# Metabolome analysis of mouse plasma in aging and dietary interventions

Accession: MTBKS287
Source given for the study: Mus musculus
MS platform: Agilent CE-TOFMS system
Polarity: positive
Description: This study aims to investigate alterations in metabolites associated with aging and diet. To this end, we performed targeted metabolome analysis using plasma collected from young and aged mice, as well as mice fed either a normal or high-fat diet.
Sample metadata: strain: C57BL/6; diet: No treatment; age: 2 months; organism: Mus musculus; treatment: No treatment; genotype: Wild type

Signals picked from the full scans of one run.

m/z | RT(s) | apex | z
66.024 | 2742 | 8.9e3 | -
162.991 | 2742 | 4.5e3 | -
135.027 | 2742 | 3.4e3 | -
297.239 | 2742 | 2.9e3 | -
116.991 | 2742 | 6.3e3 | -
151.095 | 2743 | 4.7e3 | -
164.985 | 2743 | 2.6e3 | -
377.330 | 2744 | 3.3e3 | -
67.021 | 2745 | 3.3e3 | -
83.149 | 2745 | 2.7e3 | -
66.347 | 2746 | 6.4e3 | -
97.171 | 2746 | 6.4e3 | -
66.935 | 2748 | 3.4e3 | -
107.072 | 2748 | 3.2e3 | -
51.106 | 2748 | 2.6e3 | -
68.998 | 2748 | 5.9e3 | -
457.353 | 2748 | 2.9e3 | -
68.021 | 2750 | 4.2e3 | -
64.976 | 2750 | 2.8e3 | -
66.856 | 2750 | 3.8e3 | -
385.291 | 2750 | 2.6e3 | -
421.354 | 2753 | 2.7e3 | -
67.238 | 2754 | 2.7e3 | -
84.961 | 2754 | 2.8e3 | -
135.023 | 2756 | 3.4e3 | -
66.343 | 2756 | 6.6e3 | -
66.832 | 2756 | 3.6e3 | -
425.213 | 2757 | 6.7e3 | -
413.324 | 2757 | 3.7e3 | -
182.033 | 2758 | 3.5e3 | -
68.021 | 2758 | 4.1e3 | -
107.069 | 2759 | 3.9e3 | -
297.239 | 2759 | 2.6e3 | 1
64.980 | 2760 | 2.6e3 | -
67.030 | 2761 | 3.3e3 | -
66.959 | 2761 | 3.1e3 | -
83.149 | 2762 | 2.8e3 | -
66.371 | 2764 | 6.2e3 | -
369.301 | 2764 | 5.0e3 | -
87.077 | 2764 | 2.7e3 | -
297.239 | 2765 | 2.7e3 | -
116.996 | 2766 | 5.4e3 | -
66.587 | 2766 | 4.6e3 | -
64.017 | 2767 | 3.3e3 | -
135.023 | 2768 | 3.2e3 | -
425.220 | 2769 | 7.0e3 | -
65.996 | 2771 | 9.2e3 | -
107.069 | 2772 | 4.1e3 | -
66.921 | 2774 | 3.7e3 | -
66.540 | 2779 | 5.0e3 | -
66.324 | 2780 | 7.0e3 | -
153.031 | 2782 | 7.4e3 | -
66.531 | 2784 | 4.9e3 | -
68.022 | 2784 | 4.0e3 | -
69.056 | 2787 | 8.3e3 | -
66.903 | 2788 | 3.4e3 | -
66.973 | 2788 | 3.3e3 | -
162.991 | 2788 | 5.1e3 | -
67.195 | 2788 | 3.3e3 | -
67.167 | 2791 | 3.8e3 | -
135.027 | 2791 | 3.4e3 | -
84.963 | 2792 | 3.1e3 | -
55.037 | 2793 | 1.0e4 | -
66.634 | 2794 | 4.4e3 | -
66.705 | 2794 | 4.1e3 | -
67.021 | 2794 | 3.6e3 | -
68.017 | 2797 | 4.4e3 | -
153.031 | 2798 | 6.8e3 | -
93.050 | 2798 | 5.5e3 | -
68.023 | 2798 | 4.0e3 | -
425.213 | 2799 | 6.6e3 | -
66.752 | 2799 | 3.9e3 | -
66.841 | 2799 | 3.6e3 | -
66.432 | 2800 | 5.6e3 | -
68.997 | 2800 | 5.7e3 | -
64.019 | 2800 | 2.8e3 | -
116.991 | 2802 | 6.1e3 | -
162.995 | 2802 | 4.4e3 | -
84.963 | 2802 | 2.7e3 | -
55.037 | 2804 | 1.0e4 | -
385.298 | 2804 | 2.6e3 | 1
66.545 | 2806 | 4.9e3 | -
68.014 | 2807 | 3.7e3 | -
67.342 | 2807 | 2.5e3 | -
147.041 | 2808 | 3.1e3 | -
135.025 | 2810 | 3.2e3 | -
425.220 | 2811 | 6.6e3 | -
83.149 | 2814 | 2.7e3 | -
66.766 | 2814 | 4.0e3 | -
267.234 | 2816 | 2.5e3 | -
66.578 | 2816 | 4.9e3 | -
66.658 | 2817 | 4.4e3 | -
297.239 | 2818 | 3.0e3 | -
66.615 | 2819 | 4.8e3 | -
68.023 | 2820 | 4.0e3 | -
66.775 | 2820 | 3.9e3 | -
107.073 | 2821 | 3.6e3 | -
66.936 | 2821 | 3.2e3 | -
425.213 | 2822 | 6.9e3 | -
116.991 | 2822 | 5.9e3 | -
164.985 | 2822 | 2.7e3 | -
66.206 | 2822 | 9.5e3 | -
153.031 | 2822 | 7.3e3 | -
162.995 | 2822 | 4.6e3 | -
135.027 | 2822 | 3.2e3 | -
84.961 | 2822 | 3.0e3 | -
165.014 | 2822 | 2.7e3 | -
66.907 | 2824 | 3.6e3 | -
385.291 | 2824 | 2.6e3 | 1
66.024 | 2824 | 8.8e3 | -
66.301 | 2826 | 7.0e3 | -
65.996 | 2827 | 8.9e3 | -
55.037 | 2828 | 9.9e3 | -
107.069 | 2829 | 3.8e3 | -
377.330 | 2830 | 3.1e3 | -
66.230 | 2831 | 8.6e3 | -
377.323 | 2831 | 3.2e3 | -
197.224 | 2831 | 2.8e3 | -
65.893 | 2832 | 1.0e4 | -
165.059 | 2832 | 5.8e3 | -
116.991 | 2832 | 5.7e3 | -
68.019 | 2833 | 3.9e3 | -
87.081 | 2833 | 2.7e3 | -
116.996 | 2834 | 5.3e3 | -
425.220 | 2836 | 6.5e3 | -
66.024 | 2838 | 8.8e3 | -
67.204 | 2838 | 3.2e3 | -
55.037 | 2838 | 1.0e4 | -
66.606 | 2838 | 4.8e3 | -
66.643 | 2838 | 4.7e3 | -
385.291 | 2838 | 2.6e3 | -
162.995 | 2842 | 3.8e3 | -
66.253 | 2842 | 8.1e3 | -
425.220 | 2842 | 6.3e3 | 1
67.238 | 2842 | 3.0e3 | -
153.035 | 2844 | 6.6e3 | -
66.752 | 2844 | 3.9e3 | -
377.322 | 2844 | 2.9e3 | -
97.211 | 2844 | 2.6e3 | -
297.245 | 2845 | 2.6e3 | -
66.615 | 2848 | 4.6e3 | -
66.390 | 2848 | 6.2e3 | -
68.018 | 2848 | 4.2e3 | -
66.992 | 2848 | 3.2e3 | -
65.963 | 2850 | 9.4e3 | -
66.521 | 2850 | 5.0e3 | -
162.995 | 2851 | 5.3e3 | -
65.897 | 2853 | 1.0e4 | -
65.949 | 2853 | 9.5e3 | -
68.075 | 2854 | 2.8e3 | -
147.041 | 2854 | 2.6e3 | -
377.330 | 2855 | 3.1e3 | -
66.296 | 2857 | 7.1e3 | -
116.996 | 2857 | 5.7e3 | -
84.962 | 2857 | 3.0e3 | -
107.069 | 2858 | 4.2e3 | -
84.959 | 2858 | 2.7e3 | -
425.213 | 2858 | 6.5e3 | -
67.314 | 2858 | 2.8e3 | -
55.037 | 2859 | 1.1e4 | -
66.230 | 2860 | 8.4e3 | -
107.073 | 2862 | 4.0e3 | -
68.023 | 2862 | 4.0e3 | -
83.150 | 2862 | 2.7e3 | -
425.220 | 2863 | 6.4e3 | -
64.985 | 2864 | 2.6e3 | -
97.202 | 2864 | 2.6e3 | -
68.074 | 2866 | 2.8e3 | -
93.051 | 2868 | 5.5e3 | -
297.239 | 2868 | 2.9e3 | -
66.253 | 2870 | 7.8e3 | -
68.016 | 2870 | 3.9e3 | -
84.959 | 2870 | 2.7e3 | -
97.171 | 2873 | 4.2e3 | -
68.023 | 2874 | 4.0e3 | -
83.149 | 2874 | 2.6e3 | -
66.582 | 2875 | 4.6e3 | -
66.206 | 2876 | 9.4e3 | -
67.026 | 2876 | 3.3e3 | -
66.366 | 2876 | 6.4e3 | -
66.926 | 2877 | 3.2e3 | -
68.076 | 2878 | 2.7e3 | -
153.031 | 2879 | 7.3e3 | -
297.245 | 2879 | 2.6e3 | -
162.991 | 2880 | 4.8e3 | -
107.069 | 2880 | 3.7e3 | -
182.033 | 2880 | 3.6e3 | -
66.517 | 2883 | 5.2e3 | -
68.021 | 2883 | 3.8e3 | -
164.984 | 2887 | 2.8e3 | -
66.019 | 2888 | 8.4e3 | -
162.996 | 2888 | 4.2e3 | -
107.073 | 2889 | 3.9e3 | -
66.964 | 2889 | 3.5e3 | -
68.019 | 2890 | 4.1e3 | -
66.305 | 2891 | 7.1e3 | -
66.559 | 2891 | 5.1e3 | -
66.479 | 2892 | 5.6e3 | -
93.088 | 2892 | 4.4e3 | -
66.926 | 2892 | 3.3e3 | -
68.071 | 2892 | 2.8e3 | -
67.313 | 2892 | 2.7e3 | -
297.239 | 2894 | 3.0e3 | -
93.092 | 2894 | 5.2e3 | -
67.162 | 2895 | 3.7e3 | -
66.983 | 2896 | 3.2e3 | -
385.291 | 2896 | 2.6e3 | -
66.596 | 2896 | 4.9e3 | -
66.747 | 2896 | 4.0e3 | -
93.050 | 2898 | 5.5e3 | -
68.076 | 2898 | 2.8e3 | -
116.996 | 2899 | 5.5e3 | -
66.959 | 2899 | 3.3e3 | -
64.017 | 2900 | 3.4e3 | -
67.021 | 2900 | 3.2e3 | -
66.851 | 2901 | 3.6e3 | -
68.067 | 2903 | 2.6e3 | -
425.219 | 2904 | 6.8e3 | -
66.277 | 2905 | 7.4e3 | -
67.238 | 2906 | 2.8e3 | -
97.202 | 2906 | 2.6e3 | -
93.088 | 2907 | 4.7e3 | -
297.238 | 2907 | 2.8e3 | -
68.023 | 2908 | 4.3e3 | -
377.329 | 2908 | 3.3e3 | -
55.037 | 2909 | 1.0e4 | -
66.333 | 2909 | 6.7e3 | -
66.005 | 2910 | 8.8e3 | -
68.018 | 2910 | 4.0e3 | -
67.181 | 2910 | 3.2e3 | -
162.991 | 2912 | 4.5e3 | -
93.050 | 2912 | 5.3e3 | -
66.887 | 2913 | 3.6e3 | -
297.239 | 2914 | 2.9e3 | -
162.995 | 2916 | 4.2e3 | -
107.069 | 2916 | 3.9e3 | -
487.367 | 2916 | 3.1e3 | -
135.027 | 2916 | 2.9e3 | -
93.054 | 2916 | 6.2e3 | -
67.002 | 2917 | 3.0e3 | -
267.228 | 2918 | 2.8e3 | -
107.072 | 2918 | 4.3e3 | -
64.020 | 2918 | 3.2e3 | -
66.898 | 2920 | 3.6e3 | -
66.983 | 2920 | 3.2e3 | -
135.024 | 2921 | 3.1e3 | -
87.080 | 2921 | 2.8e3 | -
425.219 | 2923 | 6.5e3 | -
83.149 | 2923 | 2.8e3 | -
97.202 | 2923 | 2.7e3 | -
67.026 | 2924 | 3.2e3 | -
162.990 | 2925 | 4.7e3 | -
66.728 | 2925 | 4.1e3 | -
135.027 | 2925 | 3.2e3 | -
425.213 | 2926 | 6.3e3 | -
69.059 | 2927 | 7.0e3 | -
182.038 | 2927 | 2.9e3 | -
84.962 | 2928 | 2.7e3 | -
425.219 | 2928 | 7.2e3 | -
457.353 | 2928 | 3.0e3 | -
97.216 | 2928 | 2.7e3 | -
65.864 | 2929 | 1.1e4 | -
65.968 | 2930 | 9.7e3 | -
66.230 | 2930 | 8.2e3 | -
68.020 | 2931 | 4.0e3 | -
162.991 | 2932 | 4.8e3 | -
64.017 | 2932 | 2.9e3 | -
297.239 | 2932 | 2.8e3 | -
65.972 | 2934 | 9.4e3 | -
66.695 | 2935 | 4.3e3 | -
65.996 | 2936 | 9.0e3 | -
64.019 | 2938 | 3.2e3 | -
116.996 | 2938 | 5.5e3 | -
165.063 | 2940 | 6.2e3 | -
65.893 | 2940 | 1.1e4 | -
69.000 | 2940 | 4.8e3 | -
107.069 | 2940 | 3.9e3 | -
66.024 | 2941 | 8.9e3 | -
67.162 | 2941 | 3.5e3 | -
93.090 | 2942 | 5.0e3 | -
67.342 | 2942 | 2.6e3 | -
83.149 | 2942 | 2.6e3 | -
65.911 | 2943 | 1.0e4 | -
66.681 | 2944 | 4.1e3 | -
64.017 | 2945 | 3.4e3 | -
66.249 | 2946 | 8.9e3 | -
66.879 | 2948 | 3.4e3 | -
267.229 | 2948 | 2.5e3 | -
425.220 | 2949 | 6.7e3 | -
69.059 | 2950 | 7.0e3 | -
66.596 | 2950 | 4.8e3 | -
66.964 | 2950 | 3.1e3 | -
162.990 | 2950 | 4.1e3 | -
83.149 | 2950 | 2.6e3 | -
66.418 | 2951 | 5.7e3 | -
66.756 | 2952 | 4.0e3 | -
97.202 | 2952 | 2.6e3 | -
93.090 | 2953 | 5.1e3 | -
197.229 | 2953 | 2.6e3 | -
68.998 | 2954 | 5.8e3 | -
135.023 | 2954 | 3.0e3 | -
66.029 | 2956 | 8.8e3 | -
93.088 | 2956 | 4.4e3 | -
66.380 | 2957 | 6.6e3 | -
116.996 | 2957 | 5.6e3 | -
68.020 | 2957 | 4.5e3 | -
135.027 | 2957 | 3.7e3 | -
165.014 | 2958 | 2.6e3 | -
107.073 | 2959 | 3.9e3 | -
66.295 | 2960 | 7.4e3 | -
297.239 | 2960 | 2.6e3 | 1
66.024 | 2962 | 9.0e3 | -
87.081 | 2962 | 2.9e3 | -
153.031 | 2964 | 7.0e3 | -
162.995 | 2965 | 4.4e3 | -
135.023 | 2965 | 3.7e3 | -
84.962 | 2965 | 3.2e3 | -
67.313 | 2966 | 2.8e3 | -
93.052 | 2966 | 6.0e3 | -
116.991 | 2970 | 4.9e3 | -
67.162 | 2970 | 3.6e3 | -
87.080 | 2970 | 2.6e3 | -
97.203 | 2970 | 2.6e3 | -
66.352 | 2971 | 6.5e3 | -
67.233 | 2971 | 3.0e3 | -
65.837 | 2972 | 1.1e4 | -
107.073 | 2972 | 3.6e3 | -
66.870 | 2973 | 3.6e3 | -
66.024 | 2974 | 9.0e3 | -
66.230 | 2974 | 8.1e3 | -
67.276 | 2974 | 2.8e3 | -
55.037 | 2976 | 1.0e4 | -
107.073 | 2978 | 3.6e3 | -
66.837 | 2978 | 3.7e3 | -
83.149 | 2979 | 2.8e3 | -
153.035 | 2980 | 6.5e3 | -
162.991 | 2980 | 4.3e3 | -
84.963 | 2980 | 2.8e3 | -
162.996 | 2980 | 4.6e3 | -
66.888 | 2980 | 3.3e3 | -
297.245 | 2980 | 2.7e3 | -
66.230 | 2981 | 8.5e3 | -
267.229 | 2982 | 2.7e3 | -
66.568 | 2983 | 4.9e3 | -
66.955 | 2984 | 3.3e3 | -
67.021 | 2990 | 3.0e3 | -
197.224 | 2990 | 2.5e3 | -
68.018 | 2992 | 4.1e3 | -
457.352 | 2994 | 3.1e3 | -
369.301 | 2996 | 4.9e3 | -
297.239 | 2996 | 2.9e3 | 1
165.063 | 2997 | 6.3e3 | -
83.149 | 2997 | 3.0e3 | -
87.080 | 2997 | 2.6e3 | -
153.031 | 2998 | 7.5e3 | -
67.219 | 2999 | 3.0e3 | -
385.291 | 2999 | 2.9e3 | -
84.961 | 3000 | 2.9e3 | -
65.893 | 3000 | 1.0e4 | -
116.996 | 3000 | 5.8e3 | -
64.980 | 3000 | 2.7e3 | -
66.253 | 3001 | 8.5e3 | -
135.028 | 3001 | 3.1e3 | -
66.662 | 3002 | 4.2e3 | -
66.912 | 3002 | 3.5e3 | -
197.224 | 3002 | 2.6e3 | -
107.069 | 3004 | 4.0e3 | -
66.230 | 3004 | 8.1e3 | -
66.024 | 3006 | 8.9e3 | -
93.054 | 3006 | 5.4e3 | -
87.077 | 3007 | 2.6e3 | -
297.246 | 3008 | 2.7e3 | -
66.714 | 3009 | 4.1e3 | -
68.023 | 3009 | 4.0e3 | -
66.823 | 3009 | 3.9e3 | -
65.982 | 3010 | 9.0e3 | -
55.037 | 3011 | 1.0e4 | -
93.050 | 3012 | 5.3e3 | -
162.996 | 3012 | 3.7e3 | -
87.080 | 3012 | 3.0e3 | -
68.072 | 3012 | 2.9e3 | -
162.991 | 3012 | 4.6e3 | -
66.488 | 3013 | 5.4e3 | -
64.980 | 3013 | 2.6e3 | -
425.213 | 3014 | 6.7e3 | -
182.033 | 3014 | 3.5e3 | -
65.902 | 3016 | 9.9e3 | -
377.330 | 3016 | 3.1e3 | -
135.023 | 3016 | 3.4e3 | -
369.301 | 3017 | 4.6e3 | -
66.898 | 3018 | 3.4e3 | -
65.986 | 3020 | 9.0e3 | -
116.986 | 3020 | 4.6e3 | -
66.969 | 3020 | 3.2e3 | -
55.037 | 3021 | 1.0e4 | -
66.230 | 3021 | 8.1e3 | -
66.644 | 3022 | 4.5e3 | -
457.353 | 3022 | 3.1e3 | 1
64.018 | 3023 | 3.3e3 | -
297.245 | 3024 | 2.7e3 | -
